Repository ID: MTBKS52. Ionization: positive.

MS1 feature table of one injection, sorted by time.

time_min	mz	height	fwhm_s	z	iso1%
5.56	716.141	3.7e1	4	-	-
5.56	130.007	1.7e1	5	-	-
5.56	835.200	7.6e1	4	-	-
5.56	823.327	1.8e1	3	-	-
5.57	317.234	5.9e1	4	-	-
5.57	635.238	5.4e1	2	-	-
5.58	271.181	6.4e1	4	-	-
5.58	666.159	5.6e1	2	-	-
5.59	110.020	1.7e1	8	-	-
5.60	141.961	3.2e1	24	-	-
5.60	285.161	2.2e1	3	-	-
5.61	715.134	4.4e1	4	-	-
5.61	186.952	3.0e1	11	-	-
5.61	890.243	2.0e1	6	2	100
5.61	169.977	1.6e1	3	-	-
5.61	113.967	5.6e1	7	-	-
5.62	890.506	2.3e1	5	-	-
5.63	661.146	3.8e1	3	-	-
5.65	599.255	6.8e1	3	-	-
5.66	102.014	1.9e1	3	-	-
5.67	209.080	1.6e1	3	-	-
5.67	429.090	2.3e1	3	-	-
5.68	405.096	6.2e1	3	-	-
5.70	186.956	3.3e1	6	-	-
5.72	741.150	7.3e1	5	-	-
5.72	773.191	8.6e1	2	1	55
5.73	677.328	3.9e1	3	-	-
5.73	110.020	1.5e1	4	-	-
5.79	1123.373	9.0e1	8	-	-
5.80	1313.769	2.2e1	5	-	-
5.80	1218.930	2.1e1	4	-	-
5.81	873.979	1.9e1	4	-	-
5.81	102.017	1.9e1	6	-	-
5.83	141.960	3.7e1	4	-	-
5.86	113.968	6.2e1	38	-	-
5.86	1050.406	2.6e1	3	-	-
5.86	110.021	1.7e1	10	-	-
5.87	112.017	1.9e1	7	-	-
5.88	111.987	1.8e1	7	-	-
5.89	1573.437	4.4e1	4	-	-
5.89	237.950	4.7e1	3	-	-
5.89	775.140	3.5e1	3	-	-
5.90	139.042	5.3e1	3	-	-
5.92	1484.576	1.8e1	3	-	-
5.93	689.145	5.7e1	5	-	-
5.93	341.119	4.3e1	3	-	-
5.94	1285.476	6.9e1	3	-	-
5.94	1281.614	2.0e1	4	-	-
5.94	1310.040	2.6e1	5	-	-
5.94	112.021	1.7e1	2	-	-
5.97	130.010	1.5e1	7	-	-
5.98	158.002	3.6e1	32	-	-
5.98	186.958	2.9e1	9	-	-
5.99	741.148	4.4e1	4	-	-
5.99	285.160	1.9e1	3	-	-
6.05	469.083	8.3e1	4	-	-
6.05	599.083	3.6e1	3	-	-
6.05	775.147	7.3e1	4	-	-
6.05	115.969	1.5e1	14	-	-
6.06	353.066	3.5e1	6	-	-
6.06	681.119	2.4e1	4	-	-
6.08	331.066	5.0e1	4	-	-
6.10	186.955	3.5e1	5	-	-
6.12	629.083	8.7e1	4	-	-
6.13	691.160	3.1e1	4	-	-
6.14	130.969	5.7e1	20	-	-
6.14	711.144	2.3e1	4	-	-
6.15	1048.294	2.3e1	2	-	-
6.15	817.162	2.0e1	4	-	-
6.16	111.986	2.6e1	8	-	-
6.17	154.991	1.8e1	5	-	-
6.18	779.164	2.5e1	5	-	-
6.19	110.022	1.8e1	18	-	-
6.19	115.966	1.7e1	8	-	-
6.22	128.954	5.9e1	51	-	-
6.24	643.126	4.6e1	3	-	-
6.24	130.013	1.9e1	5	-	-
6.25	141.964	3.2e1	9	-	-
6.26	112.019	2.4e1	20	-	-
6.27	316.141	7.4e1	3	-	-
6.28	154.990	2.0e1	3	-	-
6.29	186.956	3.3e1	4	-	-
6.29	1123.277	1.9e1	3	-	-
6.31	431.109	6.6e1	3	-	-
6.31	408.246	1.9e1	3	-	-
6.32	161.132	6.9e1	4	-	-
6.32	197.151	5.1e1	3	-	-
6.32	1090.409	3.2e1	2	-	-
6.33	613.116	8.4e1	3	-	-
6.33	463.276	7.3e1	3	-	-
6.33	437.263	6.2e1	3	-	-
6.35	475.094	2.8e1	3	-	-
6.35	112.017	2.5e1	9	-	-
6.35	1209.179	1.6e1	6	-	-
6.37	442.238	7.0e1	3	-	-
6.37	478.119	6.3e1	2	-	-
6.38	110.021	1.7e1	15	-	-
6.38	102.017	1.6e1	4	-	-
6.39	186.958	3.3e1	4	-	-
6.41	547.251	8.1e1	3	-	-
6.41	113.968	6.3e1	26	-	-
6.41	154.986	1.7e1	2	-	-
6.43	325.088	1.6e1	4	-	-
6.44	195.138	4.9e1	4	-	-
6.44	128.956	4.5e1	5	-	-
6.44	171.992	1.6e1	6	-	-
6.44	158.004	3.2e1	18	-	-
6.44	141.959	2.9e1	5	-	-
6.45	269.123	3.0e1	5	-	-
6.47	115.967	1.5e1	5	-	-
6.48	405.091	5.9e1	3	-	-
6.48	158.000	3.8e1	8	-	-
6.49	130.014	1.9e1	8	-	-
6.51	186.956	4.3e1	10	-	-
6.51	111.988	2.0e1	6	-	-
6.51	169.975	1.5e1	7	-	-
6.53	791.209	2.2e1	3	-	-
6.55	128.954	5.1e1	38	-	-
6.55	699.144	1.9e1	3	-	-
6.60	141.962	4.3e1	36	-	-
6.60	102.016	1.9e1	8	-	-
6.62	567.271	7.2e1	3	-	-
6.62	764.351	4.6e1	3	-	-
6.62	513.264	4.5e1	3	-	-
6.63	550.276	5.9e1	4	-	-
6.63	158.004	4.1e1	3	-	-
6.64	363.053	1.6e1	2	-	-
6.65	115.967	1.7e1	7	-	-
6.66	110.024	1.7e1	4	-	-
6.67	186.956	3.7e1	4	-	-
6.67	130.008	1.5e1	4	-	-
6.70	130.970	6.4e1	52	-	-
6.70	112.020	3.1e1	19	-	-
6.71	1463.948	1.4e1	4	-	-
6.71	317.236	4.0e1	3	-	-
6.74	169.976	1.7e1	4	-	-
6.76	112.963	1.8e1	3	-	-
6.77	100.513	1.7e1	15	-	-
6.77	130.007	2.5e1	5	-	-
6.77	115.970	1.7e1	6	-	-
6.81	675.151	1.8e1	6	-	-
6.82	115.968	1.6e1	8	-	-
6.82	186.953	3.3e1	5	-	-
6.83	110.023	2.2e1	22	-	-
6.84	158.004	3.6e1	16	-	-
6.85	112.020	2.8e1	12	-	-
6.88	102.016	1.7e1	5	-	-
6.91	102.019	1.6e1	4	-	-
6.92	186.953	3.4e1	4	-	-
6.94	410.181	2.5e1	3	-	-
6.95	415.131	3.7e1	3	-	-
6.95	169.981	1.8e1	5	-	-
6.98	130.011	1.9e1	5	-	-
6.99	169.977	2.0e1	8	-	-
6.99	193.119	1.5e1	4	-	-
7.00	557.128	7.1e1	3	1	37
7.00	273.176	4.2e1	5	-	-
7.00	112.021	3.4e1	12	-	-
7.00	821.154	3.2e1	3	-	-
7.00	491.095	2.0e1	4	-	-
7.00	869.185	1.8e1	2	-	-
7.03	1705.185	1.9e1	4	-	-
7.03	102.022	1.6e1	5	-	-
7.04	102.019	1.8e1	3	-	-
7.07	141.961	4.2e1	7	-	-
7.07	839.171	2.9e1	4	-	-
7.07	115.965	1.8e1	5	-	-
7.09	186.956	3.5e1	6	-	-
7.11	1461.260	3.4e1	4	-	-
7.12	145.937	2.1e1	6	-	-
7.12	130.010	1.5e1	6	-	-
7.15	111.989	1.4e1	4	-	-
7.15	692.309	6.0e1	3	-	-
7.15	360.258	5.8e1	5	-	-
7.15	307.073	5.7e1	3	1	25
7.15	167.144	5.3e1	2	-	-
7.15	387.127	4.7e1	4	-	-
7.15	223.126	2.8e1	4	-	-
7.15	121.104	1.8e1	4	-	-
7.16	1092.410	7.5e1	3	-	-
7.16	622.391	7.3e1	4	-	-
7.16	374.272	5.9e1	4	-	-
7.16	135.117	5.6e1	3	-	-
7.16	150.135	3.3e1	3	-	-
7.16	720.336	3.3e1	4	-	-
7.16	107.088	3.0e1	3	-	-
7.17	133.104	6.8e1	3	-	-
7.17	267.058	5.2e1	4	-	-
7.18	266.051	8.1e1	5	-	-
7.19	557.125	8.1e1	4	-	-
7.20	110.022	1.7e1	4	-	-
7.21	598.282	3.5e1	2	-	-
7.23	186.952	4.0e1	4	-	-
7.24	158.003	3.2e1	10	-	-
7.26	425.149	4.7e1	4	-	-
7.27	130.009	1.8e1	7	-	-
7.29	113.968	6.3e1	25	-	-
7.29	130.970	6.1e1	25	-	-
7.29	128.956	5.1e1	8	-	-
7.32	141.959	4.2e1	12	-	-
7.32	112.963	1.7e1	9	-	-
7.34	115.969	2.0e1	8	-	-
7.35	110.019	1.8e1	8	-	-
7.39	130.013	2.4e1	6	-	-
7.41	401.158	9.2e1	3	-	-
7.41	473.110	6.2e1	2	-	-
7.41	127.044	4.2e1	3	-	-
7.41	139.990	1.5e1	4	-	-
7.42	130.008	1.9e1	3	-	-
7.44	169.975	1.9e1	6	-	-
7.48	139.995	1.4e1	3	-	-
7.48	141.963	4.8e1	7	-	-
7.48	110.024	1.9e1	8	-	-
7.49	154.991	2.4e1	6	-	-
7.50	110.021	1.7e1	8	-	-
7.51	169.981	1.8e1	7	-	-
7.52	211.128	7.7e1	3	-	-
7.52	283.053	6.9e1	3	-	-
7.52	294.119	5.8e1	3	-	-
7.52	279.079	2.6e1	4	-	-
7.52	105.075	1.5e1	3	-	-
7.53	238.060	7.4e1	3	-	-
7.53	123.118	2.5e1	5	-	-
7.53	284.052	1.5e1	4	-	-
7.56	525.106	3.3e1	3	-	-
7.59	1098.464	7.6e1	3	1	53
7.59	376.286	5.5e1	4	-	-
7.59	171.101	5.3e1	5	-	-
7.59	1461.295	3.7e1	7	-	-
7.59	107.088	2.2e1	5	-	-
7.59	196.588	1.9e1	3	-	-
7.59	1044.549	7.8e1	2	1	85
7.59	133.103	7.6e1	4	-	-
7.59	851.468	7.4e1	3	1	51
7.59	167.141	5.9e1	3	-	-
7.59	596.257	5.4e1	2	-	-
7.59	626.432	4.5e1	3	-	-
7.59	696.329	4.4e1	3	-	-
7.59	608.409	4.2e1	3	-	-
7.59	1068.496	3.7e1	3	-	-
7.59	736.322	2.8e1	3	-	-
7.59	111.085	2.3e1	3	-	-
7.59	349.249	1.6e1	3	-	-
7.60	257.221	6.1e1	2	-	-
7.60	362.270	5.9e1	4	-	-
7.60	389.143	4.6e1	4	-	-
7.60	426.147	4.2e1	3	-	-
7.60	882.399	3.7e1	4	-	-
7.60	297.225	3.5e1	4	-	-
7.60	117.069	1.5e1	5	-	-
7.60	884.412	1.5e1	3	-	-
7.61	301.245	7.1e1	3	-	-
7.61	594.229	1.4e1	3	-	-
7.62	612.252	7.9e1	3	-	-
7.62	614.267	2.0e1	3	-	-
7.62	583.303	1.9e1	2	-	-
7.63	165.127	7.4e1	4	-	-
7.63	147.120	5.9e1	3	-	-
7.63	323.065	5.6e1	3	-	-
7.64	128.957	4.8e1	5	-	-
7.68	599.278	4.3e1	3	-	-
7.69	749.244	8.5e1	3	-	-
7.69	273.068	6.1e1	3	-	-
7.69	109.107	2.7e1	3	-	-
7.69	239.064	2.5e1	3	-	-
7.69	762.245	2.4e1	3	-	-
7.69	309.093	2.1e1	3	-	-
7.70	750.248	8.9e1	3	-	-
7.70	105.075	6.8e1	3	-	-
7.70	215.159	4.9e1	3	-	-
7.70	123.084	3.8e1	3	-	-
7.70	111.084	2.3e1	3	-	-
7.70	275.071	1.9e1	3	-	-
7.70	480.209	8.8e1	3	-	-
7.70	752.257	5.5e1	4	-	-
7.70	720.294	3.8e1	3	-	-
7.70	115.077	3.0e1	3	-	-
7.70	167.145	3.0e1	5	-	-
7.70	536.126	3.0e1	4	-	-
7.70	120.093	2.5e1	2	-	-
7.70	151.149	2.0e1	4	-	-
7.70	185.149	2.0e1	3	-	-
7.70	451.254	1.9e1	4	-	-
7.75	115.968	1.7e1	3	-	-
7.76	186.953	3.5e1	5	-	-
7.76	156.976	1.7e1	3	-	-
7.78	154.995	1.9e1	3	-	-
7.78	130.014	1.7e1	2	-	-
7.81	102.019	2.2e1	4	-	-
7.81	141.962	3.8e1	6	-	-
7.81	268.065	2.3e1	3	-	-
7.82	130.008	1.8e1	9	-	-
7.85	128.953	5.2e1	13	-	-
7.86	102.017	1.6e1	5	-	-
7.86	115.972	1.7e1	3	-	-
7.90	158.004	3.6e1	11	-	-
7.90	311.200	1.6e1	4	-	-
7.90	139.988	1.5e1	5	-	-
7.91	186.954	4.3e1	4	-	-
7.92	115.969	1.7e1	4	-	-
7.92	249.052	2.0e1	4	-	-
7.93	505.248	7.4e1	5	-	-
7.93	620.182	2.1e1	3	-	-
7.95	1222.441	3.8e1	3	1	104
7.95	1186.558	3.6e1	3	-	-
7.96	547.249	6.5e1	3	-	-
7.96	487.251	5.2e1	5	1	29
7.96	312.105	3.5e1	2	-	-
7.96	566.267	2.8e1	3	-	-
7.96	616.325	2.3e1	3	-	-
7.97	299.228	6.1e1	3	-	-
7.97	636.188	4.8e1	5	-	-
7.97	273.212	2.3e1	5	-	-
7.97	530.249	1.8e1	2	-	-
7.98	141.959	4.6e1	3	-	-
8.00	139.991	1.8e1	7	-	-
8.01	169.978	2.3e1	16	-	-
8.02	111.988	2.3e1	16	-	-
8.03	111.523	1.6e1	8	-	-
8.03	128.957	5.2e1	8	-	-
8.06	130.969	6.2e1	122	-	-
8.06	128.955	5.4e1	13	-	-
8.06	186.957	4.5e1	9	-	-
8.06	158.004	3.0e1	3	-	-
8.06	679.204	2.1e1	4	-	-
8.07	557.126	4.3e1	5	-	-
8.07	141.964	4.3e1	11	-	-
8.09	113.968	6.3e1	83	-	-
8.09	112.020	3.7e1	20	-	-
8.09	130.012	2.0e1	13	-	-
8.11	186.955	4.1e1	5	-	-
8.14	149.025	5.0e1	3	-	-
8.15	181.158	2.6e1	3	-	-
8.15	111.987	2.6e1	4	-	-
8.17	158.003	3.2e1	5	-	-
8.18	115.963	1.7e1	3	-	-
8.19	184.987	1.7e1	4	-	-
8.25	110.022	3.1e1	61	-	-
8.26	139.989	2.0e1	14	-	-
8.28	112.022	3.5e1	4	-	-
8.28	111.986	2.5e1	12	-	-
8.29	228.191	7.4e1	7	-	-
8.29	141.962	3.9e1	6	-	-
8.30	186.955	4.4e1	12	-	-
8.31	128.953	5.2e1	16	-	-
8.32	102.017	1.6e1	9	-	-
8.33	130.013	2.3e1	7	-	-
8.33	112.964	1.6e1	5	-	-
8.36	1461.309	2.3e1	4	-	-
8.36	111.524	1.7e1	10	-	-
8.37	158.001	4.1e1	20	-	-
8.38	115.970	2.1e1	3	-	-
8.38	158.153	1.8e1	3	-	-
8.40	186.958	4.3e1	6	-	-
8.41	154.990	1.9e1	9	-	-
8.44	112.959	1.5e1	7	-	-
8.47	141.963	5.7e1	23	-	-
8.47	158.006	3.1e1	8	-	-
8.51	115.968	1.9e1	6	-	-
8.52	113.063	1.9e1	4	-	-
8.53	102.017	1.8e1	4	-	-
8.55	130.967	4.8e1	4	-	-
8.56	159.971	1.5e1	3	-	-
8.57	128.955	5.2e1	31	-	-
8.58	100.513	2.0e1	27	-	-
8.60	186.955	4.5e1	10	-	-
8.61	112.019	5.7e1	33	-	-
8.62	141.960	4.0e1	5	-	-
8.63	497.273	1.9e1	4	-	-
8.65	158.003	3.6e1	5	-	-
8.67	265.095	6.8e1	4	-	-
8.67	130.013	2.1e1	5	-	-
8.67	113.062	2.1e1	3	-	-
8.68	154.987	2.1e1	5	-	-
8.69	139.991	2.4e1	16	-	-
8.70	184.983	1.4e1	3	-	-
8.72	186.956	4.9e1	7	-	-
8.73	241.872	1.5e1	2	-	-
8.74	143.966	1.4e1	4	-	-
8.74	141.958	3.9e1	4	-	-
8.74	111.988	2.2e1	9	-	-
8.76	115.969	2.3e1	12	-	-
8.85	111.989	2.5e1	15	-	-
8.85	130.014	2.1e1	5	-	-
8.86	158.002	3.1e1	5	-	-
8.87	141.958	3.2e1	6	-	-
8.89	275.190	6.7e1	4	1	18
8.89	333.185	2.2e1	4	-	-
8.91	186.957	4.4e1	8	-	-
8.91	141.962	4.2e1	4	-	-
8.93	288.279	3.2e1	5	-	-
8.94	110.021	3.6e1	18	-	-
8.94	130.011	1.7e1	5	-	-
8.94	156.974	1.6e1	6	-	-
8.99	100.512	2.2e1	11	-	-
9.01	279.219	3.6e1	4	-	-
9.01	467.245	1.5e1	5	-	-
9.02	158.002	3.3e1	17	-	-
9.05	141.964	4.2e1	6	-	-
9.07	115.968	2.4e1	19	-	-
